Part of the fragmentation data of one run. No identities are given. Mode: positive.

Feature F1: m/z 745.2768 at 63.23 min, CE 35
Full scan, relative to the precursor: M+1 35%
| m/z | rel. int. |
|---|---|
| 598.3234 | 100 |
| 599.3028 | 27 |
| 616.2335 | 52 |
| 617.2715 | 11 |
| 727.3306 | 6 |

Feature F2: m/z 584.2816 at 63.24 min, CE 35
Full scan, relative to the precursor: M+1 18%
| m/z | rel. int. |
|---|---|
| 437.2964 | 100 |
| 455.2043 | 18 |
| 509.3187 | 9 |
| 552.2532 | 9 |
| 566.3789 | 4 |

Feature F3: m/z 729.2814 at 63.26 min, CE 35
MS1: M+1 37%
| m/z | rel. int. |
|---|---|
| 217.0917 | 3 |
| 279.2939 | 11 |
| 322.1182 | 11 |
| 366.3616 | 3 |
| 433.3097 | 5 |
| 451.1813 | 11 |
| 582.3713 | 5 |
| 583.3648 | 3 |
| 600.2250 | 100 |
| 711.3373 | 5 |

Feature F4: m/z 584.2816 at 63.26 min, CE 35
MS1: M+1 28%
| m/z | rel. int. |
|---|---|
| 275.2328 | 2 |
| 437.2798 | 100 |
| 455.2127 | 17 |
| 509.3768 | 8 |
| 552.3177 | 6 |
| 566.3178 | 2 |

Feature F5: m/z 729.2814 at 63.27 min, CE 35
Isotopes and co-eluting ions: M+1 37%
| m/z | rel. int. |
|---|---|
| 217.1419 | 3 |
| 279.2004 | 11 |
| 322.1785 | 10 |
| 433.2318 | 5 |
| 451.1858 | 12 |
| 531.2659 | 4 |
| 582.3870 | 4 |
| 600.2712 | 100 |
| 601.2327 | 7 |
| 711.3220 | 5 |

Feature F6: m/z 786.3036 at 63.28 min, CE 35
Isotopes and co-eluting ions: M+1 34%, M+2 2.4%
| m/z | rel. int. |
|---|---|
| 329.3175 | 7 |
| 459.2520 | 3 |
| 513.3481 | 3 |
| 564.3444 | 3 |
| 582.4249 | 7 |
| 588.3961 | 2 |
| 639.2918 | 14 |
| 657.2603 | 100 |
| 711.4055 | 3 |
| 768.4255 | 3 |

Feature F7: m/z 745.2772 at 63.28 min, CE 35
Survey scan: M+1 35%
| m/z | rel. int. |
|---|---|
| 554.3499 | 3 |
| 598.3286 | 100 |
| 599.3497 | 30 |
| 616.2798 | 66 |
| 617.2505 | 17 |
| 727.3622 | 6 |
| 728.4182 | 3 |

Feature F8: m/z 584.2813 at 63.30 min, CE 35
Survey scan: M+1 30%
| m/z | rel. int. |
|---|---|
| 275.2950 | 2 |
| 437.3499 | 100 |
| 455.1637 | 16 |
| 509.2523 | 8 |
| 552.2783 | 4 |
| 566.2823 | 3 |

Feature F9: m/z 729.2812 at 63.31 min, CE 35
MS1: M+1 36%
| m/z | rel. int. |
|---|---|
| 279.2555 | 11 |
| 322.1591 | 10 |
| 433.2283 | 4 |
| 451.1971 | 12 |
| 531.2793 | 4 |
| 582.3692 | 5 |
| 583.3538 | 3 |
| 600.2802 | 100 |
| 601.2734 | 7 |
| 711.3306 | 6 |

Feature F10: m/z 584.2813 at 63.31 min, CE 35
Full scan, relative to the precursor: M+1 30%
| m/z | rel. int. |
|---|---|
| 437.3220 | 100 |
| 438.2787 | 13 |
| 455.2181 | 21 |
| 456.2510 | 2 |
| 509.2837 | 8 |
| 552.2570 | 4 |
| 566.2786 | 2 |

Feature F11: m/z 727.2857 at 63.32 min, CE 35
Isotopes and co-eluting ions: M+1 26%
| m/z | rel. int. |
|---|---|
| 277.2234 | 6 |
| 279.1699 | 6 |
| 320.1479 | 5 |
| 322.1530 | 5 |
| 449.2465 | 5 |
| 451.2651 | 4 |
| 580.4153 | 5 |
| 598.2734 | 100 |
| 708.3040 | 37 |
| 709.3951 | 15 |

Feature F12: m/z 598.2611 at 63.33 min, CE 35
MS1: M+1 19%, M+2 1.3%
| m/z | rel. int. |
|---|---|
| 437.3132 | 4 |
| 469.3215 | 9 |
| 491.1445 | 3 |
| 523.3544 | 2 |
| 548.3633 | 3 |
| 566.1957 | 100 |
| 579.7789 | 3 |
| 580.4300 | 3 |

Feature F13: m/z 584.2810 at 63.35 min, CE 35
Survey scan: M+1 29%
| m/z | rel. int. |
|---|---|
| 275.2807 | 2 |
| 437.3499 | 100 |
| 438.4268 | 8 |
| 455.2177 | 21 |
| 509.3195 | 8 |
| 552.3372 | 3 |
| 566.2947 | 2 |

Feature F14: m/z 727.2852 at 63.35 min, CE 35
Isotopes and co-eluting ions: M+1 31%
| m/z | rel. int. |
|---|---|
| 277.2737 | 6 |
| 279.2513 | 7 |
| 320.2328 | 5 |
| 449.3241 | 6 |
| 451.1325 | 6 |
| 529.3858 | 5 |
| 580.3815 | 7 |
| 598.4395 | 100 |
| 708.2771 | 70 |
| 709.3767 | 26 |

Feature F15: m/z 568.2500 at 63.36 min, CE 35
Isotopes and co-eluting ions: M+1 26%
| m/z | rel. int. |
|---|---|
| 274.0687 | 4 |
| 336.2098 | 3 |
| 403.3056 | 4 |
| 421.2863 | 100 |
| 422.2830 | 21 |
| 439.1562 | 26 |
| 440.3017 | 4 |
| 493.3032 | 8 |
| 550.2903 | 19 |
| 551.2862 | 5 |

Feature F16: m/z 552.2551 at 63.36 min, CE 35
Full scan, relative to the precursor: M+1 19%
| m/z | rel. int. |
|---|---|
| 235.0323 | 9 |
| 242.2164 | 8 |
| 267.3312 | 13 |
| 353.2056 | 25 |
| 372.3072 | 33 |
| 395.2939 | 18 |
| 423.2288 | 100 |
| 477.2968 | 13 |
| 495.3330 | 11 |
| 534.4199 | 24 |

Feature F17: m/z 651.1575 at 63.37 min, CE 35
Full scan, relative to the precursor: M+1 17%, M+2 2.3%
| m/z | rel. int. |
|---|---|
| 271.0583 | 100 |
| 433.1583 | 5 |
| 475.2392 | 5 |
| 501.1219 | 3 |
| 519.2211 | 64 |
| 565.2595 | 6 |

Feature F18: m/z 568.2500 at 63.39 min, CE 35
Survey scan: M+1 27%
| m/z | rel. int. |
|---|---|
| 181.0062 | 2 |
| 274.2036 | 3 |
| 336.2455 | 3 |
| 403.3685 | 2 |
| 421.2750 | 100 |
| 439.1915 | 18 |
| 493.3226 | 8 |
| 550.1699 | 11 |

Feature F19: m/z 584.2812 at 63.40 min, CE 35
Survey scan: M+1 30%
| m/z | rel. int. |
|---|---|
| 275.2847 | 2 |
| 437.3311 | 100 |
| 438.3326 | 10 |
| 455.2135 | 22 |
| 509.3032 | 8 |
| 566.3044 | 3 |

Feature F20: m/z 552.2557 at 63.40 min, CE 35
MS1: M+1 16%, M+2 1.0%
| m/z | rel. int. |
|---|---|
| 242.1995 | 8 |
| 262.3160 | 7 |
| 267.2567 | 13 |
| 353.2200 | 21 |
| 372.2769 | 28 |
| 395.3375 | 15 |
| 423.2782 | 100 |
| 477.2210 | 11 |
| 495.3090 | 8 |
| 534.2859 | 22 |

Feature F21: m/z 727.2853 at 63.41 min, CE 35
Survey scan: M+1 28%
| m/z | rel. int. |
|---|---|
| 277.2264 | 3 |
| 320.1545 | 2 |
| 322.2049 | 3 |
| 451.2545 | 3 |
| 579.1746 | 5 |
| 580.3269 | 5 |
| 598.2522 | 61 |
| 633.3036 | 3 |
| 708.2414 | 100 |
| 709.3082 | 38 |

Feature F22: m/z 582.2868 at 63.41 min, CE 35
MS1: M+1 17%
| m/z | rel. int. |
|---|---|
| 435.3249 | 100 |
| 453.3118 | 18 |
| 507.2951 | 7 |
| 550.2301 | 2 |
| 563.4308 | 3 |
| 564.3043 | 6 |

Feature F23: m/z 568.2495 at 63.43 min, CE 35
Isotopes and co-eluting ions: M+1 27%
| m/z | rel. int. |
|---|---|
| 180.9942 | 2 |
| 274.1500 | 3 |
| 336.3380 | 3 |
| 421.2612 | 100 |
| 439.1971 | 15 |
| 493.2776 | 8 |
| 550.1910 | 7 |

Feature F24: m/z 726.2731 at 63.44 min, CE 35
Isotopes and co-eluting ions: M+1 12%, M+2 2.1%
| m/z | rel. int. |
|---|---|
| 579.3615 | 6 |
| 596.3675 | 3 |
| 633.3234 | 3 |
| 664.3719 | 2 |
| 707.7386 | 18 |
| 708.3422 | 100 |

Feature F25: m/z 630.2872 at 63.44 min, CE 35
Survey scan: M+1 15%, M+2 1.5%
| m/z | rel. int. |
|---|---|
| 469.3057 | 2 |
| 566.2106 | 5 |
| 598.2953 | 100 |
| 612.4064 | 3 |

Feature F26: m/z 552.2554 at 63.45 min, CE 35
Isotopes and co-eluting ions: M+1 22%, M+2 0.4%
| m/z | rel. int. |
|---|---|
| 242.1987 | 8 |
| 267.2045 | 15 |
| 353.3041 | 22 |
| 372.3311 | 33 |
| 395.2266 | 11 |
| 423.2177 | 100 |
| 477.3938 | 13 |
| 495.3826 | 10 |
| 533.8118 | 14 |
| 534.4883 | 19 |

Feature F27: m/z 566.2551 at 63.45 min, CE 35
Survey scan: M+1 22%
| m/z | rel. int. |
|---|---|
| 271.1160 | 16 |
| 272.1868 | 4 |
| 334.2416 | 4 |
| 386.3361 | 14 |
| 419.2833 | 100 |
| 433.1469 | 9 |
| 437.1266 | 22 |
| 491.2552 | 16 |
| 547.4373 | 4 |
| 548.3047 | 11 |

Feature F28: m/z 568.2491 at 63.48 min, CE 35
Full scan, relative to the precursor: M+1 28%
| m/z | rel. int. |
|---|---|
| 274.1165 | 3 |
| 336.1927 | 3 |
| 421.2362 | 100 |
| 439.1768 | 15 |
| 493.2833 | 9 |
| 550.2394 | 6 |

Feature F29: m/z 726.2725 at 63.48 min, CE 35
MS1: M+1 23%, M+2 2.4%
| m/z | rel. int. |
|---|---|
| 579.2387 | 6 |
| 633.3721 | 3 |
| 708.2282 | 100 |

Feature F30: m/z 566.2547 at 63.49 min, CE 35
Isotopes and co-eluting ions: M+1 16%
| m/z | rel. int. |
|---|---|
| 271.0850 | 16 |
| 272.1648 | 6 |
| 274.1693 | 4 |
| 334.2601 | 4 |
| 386.3298 | 13 |
| 419.2667 | 100 |
| 433.1386 | 7 |
| 437.2469 | 24 |
| 491.3826 | 16 |
| 548.3049 | 11 |

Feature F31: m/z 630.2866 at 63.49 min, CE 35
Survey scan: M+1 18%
| m/z | rel. int. |
|---|---|
| 469.3058 | 3 |
| 565.7906 | 2 |
| 566.4066 | 4 |
| 597.7173 | 9 |
| 598.3358 | 100 |

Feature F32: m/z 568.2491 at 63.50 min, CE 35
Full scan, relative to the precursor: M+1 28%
| m/z | rel. int. |
|---|---|
| 274.0777 | 3 |
| 337.2784 | 3 |
| 421.3107 | 27 |
| 422.2830 | 100 |
| 423.3663 | 15 |
| 439.1841 | 6 |
| 440.2004 | 21 |
| 441.2880 | 3 |
| 494.3078 | 9 |
| 551.3149 | 8 |

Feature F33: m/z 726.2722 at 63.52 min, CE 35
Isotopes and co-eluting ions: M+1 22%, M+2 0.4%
| m/z | rel. int. |
|---|---|
| 579.1646 | 6 |
| 633.3362 | 3 |
| 708.2734 | 100 |

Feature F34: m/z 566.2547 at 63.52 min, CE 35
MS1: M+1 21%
| m/z | rel. int. |
|---|---|
| 271.1417 | 16 |
| 272.1868 | 5 |
| 274.1948 | 5 |
| 386.2548 | 8 |
| 419.2838 | 100 |
| 433.0763 | 8 |
| 434.2276 | 3 |
| 437.2216 | 23 |
| 491.4029 | 14 |
| 548.2850 | 9 |

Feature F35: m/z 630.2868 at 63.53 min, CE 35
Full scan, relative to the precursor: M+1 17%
| m/z | rel. int. |
|---|---|
| 469.3579 | 3 |
| 566.3786 | 4 |
| 598.3159 | 100 |

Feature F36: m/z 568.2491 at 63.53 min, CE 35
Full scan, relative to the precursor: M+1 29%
| m/z | rel. int. |
|---|---|
| 274.1594 | 3 |
| 421.3076 | 27 |
| 422.2791 | 100 |
| 423.3436 | 17 |
| 439.3411 | 8 |
| 440.1987 | 18 |
| 441.2927 | 3 |
| 494.2880 | 8 |
| 551.2853 | 7 |
| 552.3684 | 3 |

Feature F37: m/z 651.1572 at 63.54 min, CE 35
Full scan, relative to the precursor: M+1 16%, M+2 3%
| m/z | rel. int. |
|---|---|
| 271.0464 | 100 |
| 433.0154 | 4 |
| 519.2133 | 66 |
| 565.0899 | 5 |
| 633.3095 | 2 |

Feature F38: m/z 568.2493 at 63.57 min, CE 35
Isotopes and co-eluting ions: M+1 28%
| m/z | rel. int. |
|---|---|
| 274.0880 | 3 |
| 421.3082 | 29 |
| 422.3029 | 100 |
| 423.3198 | 21 |
| 439.1755 | 5 |
| 440.1989 | 23 |
| 441.3057 | 5 |
| 494.2993 | 9 |
| 551.2862 | 10 |
| 552.3641 | 3 |

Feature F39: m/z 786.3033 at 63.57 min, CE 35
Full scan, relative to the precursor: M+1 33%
| m/z | rel. int. |
|---|---|
| 564.2872 | 7 |
| 565.3638 | 4 |
| 582.1931 | 25 |
| 583.2405 | 9 |
| 639.3597 | 13 |
| 640.4167 | 6 |
| 657.2676 | 100 |
| 658.3641 | 33 |
| 711.2853 | 6 |
| 768.3539 | 4 |

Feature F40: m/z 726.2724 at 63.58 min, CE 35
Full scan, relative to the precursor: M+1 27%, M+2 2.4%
| m/z | rel. int. |
|---|---|
| 579.3736 | 6 |
| 580.2767 | 3 |
| 598.4148 | 5 |
| 633.3806 | 3 |
| 664.2999 | 3 |
| 708.3055 | 100 |
| 709.3752 | 38 |

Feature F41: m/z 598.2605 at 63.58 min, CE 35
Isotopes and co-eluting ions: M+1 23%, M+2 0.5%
| m/z | rel. int. |
|---|---|
| 437.1407 | 10 |
| 438.2355 | 14 |
| 470.2649 | 4 |
| 492.3311 | 5 |
| 523.1702 | 3 |
| 549.4078 | 4 |
| 566.2318 | 26 |
| 567.2658 | 100 |
| 580.5170 | 4 |
| 581.4320 | 9 |

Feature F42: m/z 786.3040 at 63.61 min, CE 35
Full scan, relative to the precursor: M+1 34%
| m/z | rel. int. |
|---|---|
| 329.2955 | 3 |
| 536.2190 | 4 |
| 554.3565 | 4 |
| 564.3601 | 10 |
| 582.1198 | 42 |
| 639.3417 | 15 |
| 656.7252 | 30 |
| 657.3253 | 100 |
| 711.2415 | 7 |
| 768.4073 | 4 |

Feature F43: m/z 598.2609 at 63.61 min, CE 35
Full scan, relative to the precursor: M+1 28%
| m/z | rel. int. |
|---|---|
| 386.2538 | 4 |
| 437.1977 | 13 |
| 438.3372 | 20 |
| 469.3491 | 4 |
| 523.3065 | 6 |
| 524.2993 | 6 |
| 549.3917 | 5 |
| 566.3881 | 52 |
| 567.2952 | 100 |
| 581.3088 | 12 |

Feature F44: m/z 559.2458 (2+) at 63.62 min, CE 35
| m/z | rel. int. |
|---|---|
| 421.8724 | 3 |
| 443.2292 | 12 |
| 494.5552 | 100 |
| 495.3401 | 19 |
| 521.1008 | 6 |
| 521.8432 | 19 |
| 522.4860 | 7 |
| 550.6876 | 11 |
| 842.4626 | 9 |
| 988.6077 | 4 |

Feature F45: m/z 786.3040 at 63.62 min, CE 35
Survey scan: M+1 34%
| m/z | rel. int. |
|---|---|
| 564.2897 | 7 |
| 565.3555 | 5 |
| 582.2275 | 29 |
| 583.3289 | 9 |
| 639.3046 | 11 |
| 640.3372 | 7 |
| 657.2470 | 100 |
| 658.3593 | 36 |
| 711.2522 | 5 |
| 768.3632 | 4 |

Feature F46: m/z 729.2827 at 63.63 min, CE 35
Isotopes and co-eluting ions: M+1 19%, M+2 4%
| m/z | rel. int. |
|---|---|
| 279.2256 | 6 |
| 322.0549 | 8 |
| 451.3112 | 5 |
| 531.1996 | 4 |
| 582.3416 | 10 |
| 599.2850 | 7 |
| 600.4070 | 100 |
| 650.3639 | 6 |
| 710.2939 | 31 |
| 711.3110 | 13 |

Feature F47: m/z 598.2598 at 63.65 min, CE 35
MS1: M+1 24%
| m/z | rel. int. |
|---|---|
| 257.1803 | 3 |
| 386.2059 | 3 |
| 437.2069 | 20 |
| 469.3231 | 4 |
| 491.2589 | 7 |
| 522.2925 | 3 |
| 523.3329 | 5 |
| 548.3926 | 5 |
| 566.2773 | 100 |
| 580.3459 | 6 |

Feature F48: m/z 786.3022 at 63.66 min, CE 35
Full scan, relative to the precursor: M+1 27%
| m/z | rel. int. |
|---|---|
| 554.3492 | 2 |
| 564.2861 | 7 |
| 565.2967 | 2 |
| 581.6288 | 6 |
| 582.3484 | 24 |
| 639.3666 | 11 |
| 655.5998 | 2 |
| 657.2017 | 100 |
| 711.3328 | 4 |
| 768.4664 | 4 |

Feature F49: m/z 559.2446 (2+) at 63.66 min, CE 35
| m/z | rel. int. |
|---|---|
| 421.8368 | 3 |
| 443.3288 | 10 |
| 493.9538 | 23 |
| 494.8741 | 100 |
| 520.9827 | 6 |
| 521.8674 | 21 |
| 522.4770 | 4 |
| 550.7090 | 10 |
| 842.4111 | 9 |
| 988.5580 | 4 |

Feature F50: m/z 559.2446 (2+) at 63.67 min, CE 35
| m/z | rel. int. |
|---|---|
| 421.9733 | 3 |
| 443.4416 | 10 |
| 494.9041 | 100 |
| 495.8705 | 3 |
| 521.9717 | 24 |
| 550.6475 | 7 |
| 551.4713 | 3 |
| 842.4514 | 6 |
| 843.5125 | 3 |
| 988.4492 | 3 |

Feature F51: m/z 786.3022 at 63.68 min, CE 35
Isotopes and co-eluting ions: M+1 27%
| m/z | rel. int. |
|---|---|
| 564.3265 | 7 |
| 565.3737 | 4 |
| 582.2433 | 27 |
| 583.3154 | 9 |
| 639.3098 | 11 |
| 640.3770 | 6 |
| 657.2515 | 100 |
| 658.2669 | 31 |
| 711.3369 | 4 |
| 768.3603 | 4 |

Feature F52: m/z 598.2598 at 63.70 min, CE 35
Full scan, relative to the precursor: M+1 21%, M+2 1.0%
| m/z | rel. int. |
|---|---|
| 257.1473 | 3 |
| 386.1281 | 4 |
| 437.2969 | 22 |
| 469.2891 | 5 |
| 491.3331 | 5 |
| 505.2058 | 3 |
| 523.2642 | 6 |
| 548.3021 | 5 |
| 566.2020 | 100 |
| 580.3716 | 7 |

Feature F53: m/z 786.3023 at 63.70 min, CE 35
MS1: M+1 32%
| m/z | rel. int. |
|---|---|
| 459.3027 | 3 |
| 554.2812 | 3 |
| 564.3185 | 7 |
| 581.7108 | 7 |
| 582.3708 | 23 |
| 639.4501 | 12 |
| 655.4285 | 3 |
| 657.2050 | 100 |
| 711.3701 | 4 |
| 768.3683 | 5 |

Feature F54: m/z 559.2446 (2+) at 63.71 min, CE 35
| m/z | rel. int. |
|---|---|
| 443.5243 | 11 |
| 485.9824 | 6 |
| 494.0152 | 40 |
| 494.7761 | 100 |
| 495.3909 | 20 |
| 521.0150 | 7 |
| 521.8569 | 26 |
| 522.4636 | 6 |
| 550.8359 | 6 |
| 842.5278 | 11 |

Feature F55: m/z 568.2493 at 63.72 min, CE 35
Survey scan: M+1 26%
| m/z | rel. int. |
|---|---|
| 274.0909 | 5 |
| 388.3739 | 4 |
| 403.3394 | 6 |
| 421.2659 | 100 |
| 422.2724 | 26 |
| 439.1591 | 34 |
| 440.2922 | 7 |
| 493.2709 | 11 |
| 550.2628 | 30 |
| 551.2609 | 9 |

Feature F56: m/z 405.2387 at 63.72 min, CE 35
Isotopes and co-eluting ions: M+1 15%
| m/z | rel. int. |
|---|---|
| 195.0176 | 22 |
| 196.0673 | 84 |
| 213.0475 | 51 |
| 239.1007 | 20 |
| 258.1232 | 8 |
| 276.1788 | 30 |
| 294.1964 | 21 |
| 370.3508 | 10 |
| 387.2630 | 100 |
| 388.3331 | 15 |

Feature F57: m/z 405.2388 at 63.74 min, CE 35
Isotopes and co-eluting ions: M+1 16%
| m/z | rel. int. |
|---|---|
| 195.1204 | 29 |
| 196.0076 | 82 |
| 213.0349 | 51 |
| 239.0956 | 21 |
| 258.2541 | 8 |
| 276.2539 | 31 |
| 294.2506 | 20 |
| 359.2461 | 7 |
| 387.3162 | 100 |
| 388.3391 | 16 |

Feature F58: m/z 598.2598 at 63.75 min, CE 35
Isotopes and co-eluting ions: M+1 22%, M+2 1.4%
| m/z | rel. int. |
|---|---|
| 437.3309 | 16 |
| 469.3141 | 7 |
| 491.2617 | 5 |
| 505.2927 | 7 |
| 522.2109 | 3 |
| 523.3181 | 12 |
| 548.2839 | 6 |
| 562.2906 | 3 |
| 566.2202 | 100 |
| 580.3735 | 12 |

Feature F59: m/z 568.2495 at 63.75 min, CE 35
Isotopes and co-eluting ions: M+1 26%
| m/z | rel. int. |
|---|---|
| 274.0724 | 7 |
| 388.3097 | 7 |
| 403.2990 | 6 |
| 421.2636 | 100 |
| 422.2648 | 24 |
| 439.2005 | 32 |
| 440.2645 | 6 |
| 493.2982 | 11 |
| 550.2773 | 37 |
| 551.2455 | 11 |

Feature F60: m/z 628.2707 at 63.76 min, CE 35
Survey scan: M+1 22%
| m/z | rel. int. |
|---|---|
| 350.3660 | 11 |
| 378.2516 | 42 |
| 409.3749 | 6 |
| 453.2758 | 26 |
| 471.1946 | 11 |
| 481.2783 | 100 |
| 499.1290 | 20 |
| 525.4056 | 4 |
| 553.3840 | 30 |
| 600.3677 | 10 |

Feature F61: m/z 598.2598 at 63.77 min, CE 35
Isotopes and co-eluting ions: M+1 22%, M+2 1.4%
| m/z | rel. int. |
|---|---|
| 368.1831 | 4 |
| 439.3427 | 26 |
| 453.5104 | 5 |
| 471.3352 | 91 |
| 525.3472 | 9 |
| 550.3750 | 10 |
| 567.3906 | 18 |
| 568.3242 | 100 |
| 581.2477 | 5 |
| 582.2781 | 27 |

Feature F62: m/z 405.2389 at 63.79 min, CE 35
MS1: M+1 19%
| m/z | rel. int. |
|---|---|
| 195.1026 | 26 |
| 196.0365 | 78 |
| 213.1040 | 46 |
| 239.1400 | 21 |
| 258.2542 | 7 |
| 276.2503 | 26 |
| 294.2433 | 21 |
| 370.2173 | 10 |
| 387.3080 | 100 |
| 388.3271 | 17 |

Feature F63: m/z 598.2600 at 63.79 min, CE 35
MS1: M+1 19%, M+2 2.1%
| m/z | rel. int. |
|---|---|
| 368.0291 | 6 |
| 439.2764 | 26 |
| 453.2097 | 9 |
| 471.2568 | 80 |
| 524.5164 | 5 |
| 525.3110 | 8 |
| 550.4100 | 9 |
| 567.4137 | 14 |
| 568.3257 | 100 |
| 582.2739 | 28 |

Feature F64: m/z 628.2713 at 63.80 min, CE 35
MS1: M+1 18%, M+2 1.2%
| m/z | rel. int. |
|---|---|
| 350.3105 | 11 |
| 378.2208 | 36 |
| 453.3447 | 18 |
| 471.3809 | 8 |
| 481.2428 | 100 |
| 499.2394 | 16 |
| 525.2014 | 4 |
| 553.4121 | 19 |
| 600.3818 | 8 |
| 609.7560 | 5 |

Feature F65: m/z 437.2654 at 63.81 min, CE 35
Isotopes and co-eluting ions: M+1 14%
| m/z | rel. int. |
|---|---|
| 345.2956 | 6 |
| 381.3747 | 7 |
| 402.3607 | 3 |
| 419.2975 | 100 |

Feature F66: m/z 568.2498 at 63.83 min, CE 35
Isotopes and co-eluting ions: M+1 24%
| m/z | rel. int. |
|---|---|
| 388.3739 | 10 |
| 403.2778 | 14 |
| 406.2758 | 9 |
| 421.2698 | 100 |
| 439.2042 | 35 |
| 475.3972 | 11 |
| 493.3335 | 14 |
| 549.3846 | 11 |
| 550.3206 | 62 |
| 558.5378 | 8 |

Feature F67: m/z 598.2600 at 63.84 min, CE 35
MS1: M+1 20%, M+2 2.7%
| m/z | rel. int. |
|---|---|
| 291.1061 | 6 |
| 439.3427 | 21 |
| 453.3894 | 15 |
| 471.2330 | 87 |
| 506.5330 | 3 |
| 525.3170 | 8 |
| 550.3818 | 10 |
| 568.2021 | 100 |
| 581.4186 | 4 |
| 582.3569 | 26 |

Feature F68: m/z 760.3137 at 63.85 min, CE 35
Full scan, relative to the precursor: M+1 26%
| m/z | rel. int. |
|---|---|
| 528.3483 | 4 |
| 581.3251 | 4 |
| 613.2828 | 100 |
| 630.2464 | 3 |
| 631.2739 | 32 |
| 684.4183 | 2 |
| 685.3936 | 19 |
| 728.3891 | 10 |
| 741.4824 | 2 |
| 742.3627 | 6 |

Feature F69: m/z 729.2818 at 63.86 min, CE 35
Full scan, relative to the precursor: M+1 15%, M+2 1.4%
| m/z | rel. int. |
|---|---|
| 216.9836 | 3 |
| 470.2681 | 33 |
| 513.4082 | 9 |
| 581.4078 | 13 |
| 582.3972 | 15 |
| 599.5206 | 19 |
| 600.3975 | 100 |
| 653.3425 | 5 |
| 710.3065 | 8 |
| 711.3973 | 23 |

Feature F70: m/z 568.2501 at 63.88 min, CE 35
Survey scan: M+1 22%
| m/z | rel. int. |
|---|---|
| 388.2927 | 16 |
| 403.3868 | 19 |
| 406.1825 | 14 |
| 421.2208 | 93 |
| 438.1933 | 9 |
| 439.2023 | 28 |
| 475.2896 | 11 |
| 493.3301 | 12 |
| 550.1740 | 100 |
| 558.5253 | 7 |

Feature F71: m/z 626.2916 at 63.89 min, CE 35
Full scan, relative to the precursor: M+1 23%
| m/z | rel. int. |
|---|---|
| 188.1336 | 13 |
| 275.2344 | 18 |
| 277.1749 | 17 |
| 332.2913 | 13 |
| 403.3648 | 31 |
| 421.1601 | 54 |
| 479.2552 | 15 |
| 497.3223 | 19 |
| 551.4363 | 18 |
| 608.3854 | 100 |

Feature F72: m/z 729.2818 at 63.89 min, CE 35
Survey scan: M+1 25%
| m/z | rel. int. |
|---|---|
| 217.1112 | 4 |
| 322.1662 | 3 |
| 470.3332 | 39 |
| 513.3192 | 14 |
| 581.3918 | 13 |
| 582.2563 | 12 |
| 599.8637 | 44 |
| 600.5149 | 100 |
| 710.3012 | 10 |
| 711.4222 | 25 |

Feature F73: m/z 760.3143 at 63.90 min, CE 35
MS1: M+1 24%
| m/z | rel. int. |
|---|---|
| 528.1752 | 4 |
| 612.6454 | 7 |
| 613.3373 | 100 |
| 630.2810 | 4 |
| 631.3073 | 29 |
| 684.1672 | 3 |
| 685.4485 | 15 |
| 727.6424 | 4 |
| 728.3521 | 11 |
| 742.3578 | 7 |

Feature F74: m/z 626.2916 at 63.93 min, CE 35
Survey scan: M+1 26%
| m/z | rel. int. |
|---|---|
| 188.0614 | 13 |
| 275.0999 | 17 |
| 277.1483 | 17 |
| 318.1624 | 15 |
| 332.1825 | 10 |
| 403.3079 | 38 |
| 421.2904 | 48 |
| 497.3088 | 24 |
| 551.3739 | 10 |
| 608.2899 | 100 |

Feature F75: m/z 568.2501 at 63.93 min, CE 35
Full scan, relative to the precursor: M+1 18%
| m/z | rel. int. |
|---|---|
| 388.3730 | 15 |
| 403.3318 | 21 |
| 406.3685 | 17 |
| 421.3083 | 92 |
| 438.3901 | 11 |
| 439.3111 | 28 |
| 475.4255 | 14 |
| 493.4982 | 20 |
| 549.5248 | 29 |
| 550.2922 | 100 |

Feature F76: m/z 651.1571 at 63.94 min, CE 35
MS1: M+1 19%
| m/z | rel. int. |
|---|---|
| 271.1490 | 100 |
| 433.2188 | 6 |
| 475.2532 | 4 |
| 519.2070 | 65 |
| 565.1446 | 5 |

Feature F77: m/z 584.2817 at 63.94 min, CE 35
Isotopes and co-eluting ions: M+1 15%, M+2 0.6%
| m/z | rel. int. |
|---|---|
| 257.2178 | 2 |
| 274.0935 | 3 |
| 279.2373 | 8 |
| 311.2744 | 13 |
| 437.3286 | 15 |
| 455.3107 | 26 |
| 509.3001 | 5 |
| 552.2366 | 100 |
| 565.3748 | 4 |
| 566.2949 | 17 |

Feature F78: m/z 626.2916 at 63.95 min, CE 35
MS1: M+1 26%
| m/z | rel. int. |
|---|---|
| 188.0739 | 20 |
| 275.1157 | 29 |
| 277.1324 | 23 |
| 332.1782 | 21 |
| 403.3690 | 39 |
| 404.3049 | 19 |
| 421.2033 | 66 |
| 422.2346 | 23 |
| 608.2700 | 100 |
| 609.3668 | 68 |

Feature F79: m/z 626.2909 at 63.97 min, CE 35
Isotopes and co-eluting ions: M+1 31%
| m/z | rel. int. |
|---|---|
| 188.0766 | 15 |
| 275.1346 | 26 |
| 277.2248 | 19 |
| 318.2107 | 10 |
| 332.2001 | 11 |
| 403.2205 | 43 |
| 421.2267 | 54 |
| 497.1481 | 25 |
| 607.7128 | 13 |
| 608.3587 | 100 |

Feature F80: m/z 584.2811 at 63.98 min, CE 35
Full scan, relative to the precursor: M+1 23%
| m/z | rel. int. |
|---|---|
| 279.2827 | 7 |
| 311.2642 | 17 |
| 423.2985 | 4 |
| 437.4289 | 10 |
| 455.3771 | 26 |
| 509.3591 | 5 |
| 551.7695 | 19 |
| 552.4114 | 100 |
| 565.4244 | 5 |
| 566.3707 | 14 |

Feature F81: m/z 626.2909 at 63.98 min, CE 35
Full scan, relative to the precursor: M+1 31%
| m/z | rel. int. |
|---|---|
| 275.0909 | 29 |
| 277.1707 | 26 |
| 332.2373 | 21 |
| 403.2750 | 39 |
| 404.3617 | 24 |
| 421.2853 | 54 |
| 422.2858 | 26 |
| 497.3560 | 18 |
| 608.3191 | 100 |
| 609.3769 | 76 |

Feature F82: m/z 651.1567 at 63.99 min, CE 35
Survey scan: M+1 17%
| m/z | rel. int. |
|---|---|
| 271.0491 | 100 |
| 403.2495 | 3 |
| 433.1685 | 4 |
| 475.1848 | 2 |
| 519.1945 | 66 |
| 565.2208 | 5 |
| 632.5156 | 4 |
| 633.3356 | 3 |

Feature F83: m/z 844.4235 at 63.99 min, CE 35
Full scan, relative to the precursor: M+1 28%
| m/z | rel. int. |
|---|---|
| 363.2733 | 15 |
| 517.4968 | 16 |
| 610.5059 | 23 |
| 628.4239 | 26 |
| 664.4658 | 17 |
| 705.4229 | 15 |
| 746.4793 | 19 |
| 790.5417 | 25 |
| 808.4677 | 56 |
| 826.4767 | 100 |

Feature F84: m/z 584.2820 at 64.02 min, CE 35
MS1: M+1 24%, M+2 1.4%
| m/z | rel. int. |
|---|---|
| 279.1329 | 6 |
| 311.2461 | 11 |
| 404.3348 | 4 |
| 423.3489 | 4 |
| 436.5068 | 4 |
| 437.4383 | 6 |
| 455.2839 | 27 |
| 552.2458 | 100 |
| 565.4987 | 5 |
| 566.3414 | 11 |

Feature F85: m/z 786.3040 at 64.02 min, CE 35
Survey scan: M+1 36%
| m/z | rel. int. |
|---|---|
| 279.2162 | 7 |
| 304.1603 | 10 |
| 361.1802 | 12 |
| 379.1335 | 30 |
| 508.2651 | 28 |
| 582.2767 | 7 |
| 657.3381 | 100 |
| 658.4453 | 21 |
| 711.3173 | 8 |
| 768.2882 | 5 |

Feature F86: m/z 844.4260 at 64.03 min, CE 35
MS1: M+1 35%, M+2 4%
| m/z | rel. int. |
|---|---|
| 517.4822 | 14 |
| 610.4527 | 13 |
| 628.3408 | 26 |
| 664.4051 | 17 |
| 687.5433 | 16 |
| 688.4503 | 13 |
| 746.6066 | 19 |
| 790.5609 | 31 |
| 808.4345 | 41 |
| 826.5835 | 100 |

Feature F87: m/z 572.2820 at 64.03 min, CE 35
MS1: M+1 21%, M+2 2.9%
| m/z | rel. int. |
|---|---|
| 263.1272 | 6 |
| 297.2522 | 2 |
| 310.1451 | 3 |
| 407.2997 | 55 |
| 425.2488 | 100 |
| 443.1749 | 65 |
| 497.3214 | 25 |
| 554.3502 | 5 |

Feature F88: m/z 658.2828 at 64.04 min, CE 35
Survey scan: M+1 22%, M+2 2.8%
| m/z | rel. int. |
|---|---|
| 467.3359 | 15 |
| 497.2587 | 5 |
| 510.2278 | 2 |
| 511.2727 | 14 |
| 583.3557 | 3 |
| 598.2874 | 2 |
| 614.3168 | 24 |
| 626.1950 | 100 |
| 640.3284 | 3 |

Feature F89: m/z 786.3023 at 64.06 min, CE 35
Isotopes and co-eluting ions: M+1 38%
| m/z | rel. int. |
|---|---|
| 279.1903 | 8 |
| 287.0784 | 4 |
| 304.1733 | 8 |
| 361.1263 | 10 |
| 379.1384 | 25 |
| 508.2435 | 23 |
| 582.3055 | 7 |
| 657.2761 | 100 |
| 711.3026 | 8 |
| 768.3549 | 4 |

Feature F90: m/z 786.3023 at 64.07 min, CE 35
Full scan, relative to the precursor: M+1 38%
| m/z | rel. int. |
|---|---|
| 279.2478 | 8 |
| 304.1431 | 10 |
| 361.1924 | 13 |
| 379.1262 | 31 |
| 508.2550 | 29 |
| 582.2514 | 9 |
| 657.3890 | 100 |
| 658.3841 | 14 |
| 711.2885 | 9 |
| 768.2975 | 6 |

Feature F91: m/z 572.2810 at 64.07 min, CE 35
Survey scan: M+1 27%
| m/z | rel. int. |
|---|---|
| 263.2331 | 7 |
| 310.1834 | 3 |
| 407.3251 | 53 |
| 425.2635 | 100 |
| 443.1372 | 67 |
| 497.3204 | 27 |
| 554.3144 | 6 |

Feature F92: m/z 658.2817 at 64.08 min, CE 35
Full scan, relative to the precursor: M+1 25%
| m/z | rel. int. |
|---|---|
| 467.3109 | 13 |
| 497.2905 | 5 |
| 510.4868 | 5 |
| 511.3834 | 14 |
| 529.2872 | 2 |
| 539.4025 | 2 |
| 554.3912 | 3 |
| 614.3071 | 26 |
| 626.2079 | 100 |

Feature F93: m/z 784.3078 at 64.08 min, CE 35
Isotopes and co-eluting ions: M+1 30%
| m/z | rel. int. |
|---|---|
| 304.1458 | 6 |
| 359.1402 | 6 |
| 361.3077 | 5 |
| 377.1476 | 14 |
| 379.1453 | 13 |
| 506.2498 | 12 |
| 508.3740 | 10 |
| 580.2613 | 9 |
| 655.3790 | 100 |
| 709.4180 | 11 |

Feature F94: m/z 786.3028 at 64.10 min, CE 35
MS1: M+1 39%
| m/z | rel. int. |
|---|---|
| 279.2086 | 7 |
| 287.2216 | 4 |
| 304.1227 | 8 |
| 361.1495 | 10 |
| 379.1883 | 24 |
| 490.2881 | 4 |
| 508.2421 | 21 |
| 582.1750 | 7 |
| 657.2849 | 100 |
| 711.3975 | 9 |

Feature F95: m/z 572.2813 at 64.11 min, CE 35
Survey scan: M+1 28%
| m/z | rel. int. |
|---|---|
| 263.1750 | 8 |
| 297.2916 | 2 |
| 310.1716 | 3 |
| 407.3011 | 55 |
| 425.2702 | 100 |
| 443.1974 | 70 |
| 497.3950 | 28 |
| 554.3597 | 4 |

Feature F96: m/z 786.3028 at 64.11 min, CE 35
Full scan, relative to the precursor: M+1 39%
| m/z | rel. int. |
|---|---|
| 279.2477 | 8 |
| 304.1259 | 9 |
| 361.2501 | 12 |
| 379.1371 | 30 |
| 508.2731 | 30 |
| 582.2394 | 7 |
| 657.3638 | 100 |
| 658.3490 | 10 |
| 711.3101 | 10 |
| 768.3047 | 5 |

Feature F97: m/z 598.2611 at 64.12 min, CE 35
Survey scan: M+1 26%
| m/z | rel. int. |
|---|---|
| 437.2865 | 6 |
| 468.3693 | 2 |
| 469.2592 | 2 |
| 505.3253 | 2 |
| 522.3203 | 5 |
| 523.3345 | 6 |
| 554.3784 | 28 |
| 566.2991 | 100 |
| 580.3680 | 5 |

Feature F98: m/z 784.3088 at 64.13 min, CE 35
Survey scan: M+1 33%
| m/z | rel. int. |
|---|---|
| 359.1669 | 4 |
| 361.1606 | 5 |
| 377.1972 | 13 |
| 379.0761 | 15 |
| 506.2072 | 12 |
| 508.2665 | 11 |
| 580.2992 | 9 |
| 655.3139 | 100 |
| 709.4203 | 9 |
| 766.3431 | 6 |

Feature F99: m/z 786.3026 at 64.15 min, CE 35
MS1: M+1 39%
| m/z | rel. int. |
|---|---|
| 279.1900 | 8 |
| 287.0950 | 4 |
| 304.1424 | 9 |
| 361.1533 | 10 |
| 379.1160 | 25 |
| 508.2327 | 24 |
| 582.3868 | 7 |
| 657.2762 | 100 |
| 711.2079 | 9 |
| 768.3870 | 4 |

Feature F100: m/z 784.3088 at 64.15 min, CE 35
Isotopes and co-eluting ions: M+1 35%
| m/z | rel. int. |
|---|---|
| 277.3066 | 4 |
| 361.2494 | 5 |
| 377.2614 | 12 |
| 379.1394 | 14 |
| 506.3065 | 11 |
| 508.3292 | 9 |
| 580.2909 | 8 |
| 655.3810 | 100 |
| 709.4489 | 10 |
| 766.4872 | 5 |

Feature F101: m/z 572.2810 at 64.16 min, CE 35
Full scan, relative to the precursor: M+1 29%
| m/z | rel. int. |
|---|---|
| 263.2214 | 7 |
| 407.3489 | 46 |
| 408.3872 | 5 |
| 425.3075 | 100 |
| 426.2660 | 10 |
| 443.2132 | 79 |
| 444.1859 | 6 |
| 497.3134 | 24 |
| 498.3502 | 3 |
| 554.3121 | 6 |

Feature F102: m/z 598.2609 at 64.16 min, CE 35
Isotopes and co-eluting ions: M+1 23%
| m/z | rel. int. |
|---|---|
| 437.2632 | 7 |
| 468.5206 | 3 |
| 469.3370 | 3 |
| 522.3010 | 8 |
| 523.3681 | 7 |
| 554.3179 | 39 |
| 566.1973 | 100 |
| 580.3351 | 5 |

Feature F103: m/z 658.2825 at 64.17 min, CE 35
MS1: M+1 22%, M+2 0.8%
| m/z | rel. int. |
|---|---|
| 467.4022 | 15 |
| 497.3358 | 5 |
| 511.2168 | 82 |
| 529.3299 | 5 |
| 554.3165 | 3 |
| 583.4070 | 11 |
| 613.8060 | 4 |
| 614.4157 | 17 |
| 626.1975 | 100 |
| 640.4497 | 4 |

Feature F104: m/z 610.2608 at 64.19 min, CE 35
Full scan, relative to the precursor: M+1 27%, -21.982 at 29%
| m/z | rel. int. |
|---|---|
| 301.2649 | 6 |
| 360.2368 | 10 |
| 378.3002 | 5 |
| 430.2599 | 9 |
| 463.2211 | 22 |
| 507.3342 | 5 |
| 535.2585 | 100 |
| 566.4653 | 10 |
| 574.2803 | 7 |
| 592.4620 | 18 |

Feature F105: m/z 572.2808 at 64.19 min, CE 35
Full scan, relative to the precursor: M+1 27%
| m/z | rel. int. |
|---|---|
| 263.2534 | 6 |
| 407.3479 | 47 |
| 408.3892 | 6 |
| 425.2872 | 100 |
| 426.2787 | 13 |
| 443.2018 | 79 |
| 444.2453 | 8 |
| 497.3557 | 25 |
| 498.4116 | 3 |
| 554.3302 | 5 |

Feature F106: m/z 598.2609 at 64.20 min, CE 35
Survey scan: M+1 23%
| m/z | rel. int. |
|---|---|
| 437.2946 | 8 |
| 468.3951 | 3 |
| 469.2747 | 4 |
| 491.2954 | 3 |
| 522.3168 | 13 |
| 523.3793 | 8 |
| 553.6191 | 5 |
| 554.3288 | 59 |
| 566.1879 | 100 |
| 580.4201 | 5 |

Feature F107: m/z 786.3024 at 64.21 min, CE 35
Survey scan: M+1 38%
| m/z | rel. int. |
|---|---|
| 304.1197 | 11 |
| 361.1647 | 12 |
| 362.1555 | 8 |
| 379.1133 | 27 |
| 380.1320 | 22 |
| 508.2548 | 20 |
| 509.2524 | 27 |
| 657.5320 | 28 |
| 658.3901 | 100 |
| 659.3799 | 21 |

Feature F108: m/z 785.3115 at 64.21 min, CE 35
| m/z | rel. int. |
|---|---|
| 359.1414 | 7 |
| 361.1812 | 8 |
| 377.1241 | 18 |
| 379.1342 | 16 |
| 506.2838 | 14 |
| 508.2925 | 12 |
| 580.2507 | 8 |
| 655.3832 | 100 |
| 656.3804 | 30 |
| 709.2744 | 10 |

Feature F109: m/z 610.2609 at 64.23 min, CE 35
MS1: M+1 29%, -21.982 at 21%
| m/z | rel. int. |
|---|---|
| 301.2926 | 7 |
| 360.2556 | 12 |
| 378.3467 | 6 |
| 430.3135 | 10 |
| 463.2789 | 22 |
| 507.3455 | 6 |
| 535.2569 | 100 |
| 566.3422 | 8 |
| 574.2588 | 7 |
| 592.2887 | 20 |

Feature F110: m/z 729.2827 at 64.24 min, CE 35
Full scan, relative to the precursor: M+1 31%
| m/z | rel. int. |
|---|---|
| 272.1866 | 3 |
| 402.1981 | 3 |
| 513.4221 | 2 |
| 531.4325 | 3 |
| 581.5579 | 4 |
| 582.3596 | 17 |
| 599.4905 | 15 |
| 600.3445 | 100 |
| 711.4013 | 3 |

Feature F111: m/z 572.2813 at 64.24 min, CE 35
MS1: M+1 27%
| m/z | rel. int. |
|---|---|
| 263.2499 | 6 |
| 407.3513 | 46 |
| 408.4379 | 8 |
| 425.2949 | 100 |
| 426.2441 | 16 |
| 443.2250 | 80 |
| 444.2604 | 9 |
| 497.3336 | 24 |
| 498.3711 | 4 |
| 554.3524 | 6 |

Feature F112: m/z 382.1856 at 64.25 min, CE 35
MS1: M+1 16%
| m/z | rel. int. |
|---|---|
| 123.9751 | 22 |
| 178.1514 | 7 |
| 241.1885 | 96 |
| 242.0118 | 6 |
| 275.1593 | 28 |
| 277.2208 | 63 |
| 295.2470 | 7 |
| 335.9439 | 12 |
| 346.4227 | 8 |
| 364.3343 | 100 |

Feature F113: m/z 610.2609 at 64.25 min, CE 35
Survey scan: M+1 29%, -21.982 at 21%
| m/z | rel. int. |
|---|---|
| 301.1895 | 8 |
| 360.2698 | 11 |
| 430.2676 | 12 |
| 463.2998 | 22 |
| 464.2972 | 11 |
| 535.3143 | 100 |
| 536.2770 | 49 |
| 566.3928 | 9 |
| 592.3122 | 19 |
| 593.3920 | 11 |

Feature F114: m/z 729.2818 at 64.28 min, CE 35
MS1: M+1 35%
| m/z | rel. int. |
|---|---|
| 272.3055 | 3 |
| 402.2037 | 3 |
| 531.3506 | 4 |
| 581.3506 | 3 |
| 582.3670 | 20 |
| 598.6168 | 2 |
| 599.5024 | 15 |
| 600.3349 | 100 |
| 711.3342 | 3 |

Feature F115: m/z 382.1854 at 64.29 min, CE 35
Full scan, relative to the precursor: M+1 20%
| m/z | rel. int. |
|---|---|
| 123.9799 | 22 |
| 129.0354 | 9 |
| 143.0156 | 5 |
| 241.1798 | 100 |
| 259.0964 | 5 |
| 275.1686 | 24 |
| 277.1445 | 58 |
| 336.2505 | 11 |
| 363.3627 | 18 |
| 364.2351 | 78 |

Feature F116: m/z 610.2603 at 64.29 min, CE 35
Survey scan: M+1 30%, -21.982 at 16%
| m/z | rel. int. |
|---|---|
| 301.2643 | 8 |
| 360.2883 | 11 |
| 430.2901 | 10 |
| 463.3175 | 23 |
| 464.3230 | 9 |
| 535.3217 | 100 |
| 536.2598 | 37 |
| 566.3697 | 9 |
| 592.3502 | 23 |
| 593.3407 | 7 |

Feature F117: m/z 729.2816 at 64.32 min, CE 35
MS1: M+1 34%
| m/z | rel. int. |
|---|---|
| 272.2350 | 3 |
| 402.3666 | 3 |
| 531.2697 | 5 |
| 581.5463 | 4 |
| 582.4171 | 19 |
| 598.5467 | 2 |
| 599.6360 | 17 |
| 600.3796 | 100 |
| 711.3757 | 3 |

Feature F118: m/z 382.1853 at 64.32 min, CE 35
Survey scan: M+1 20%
| m/z | rel. int. |
|---|---|
| 123.9661 | 29 |
| 143.0586 | 7 |
| 178.0227 | 6 |
| 241.1491 | 100 |
| 259.1628 | 7 |
| 275.2086 | 21 |
| 277.2103 | 85 |
| 336.2306 | 15 |
| 363.4303 | 24 |
| 364.2109 | 87 |

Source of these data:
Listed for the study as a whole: Petroselinum crispum, blank sample
MS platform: LTQ-FT (Thermo Fisher Scientific)
Sample: tissue: root; cultivar: Paramount; organism: Petroselinum crispum
Dataset: LC-MS analysis of parsley
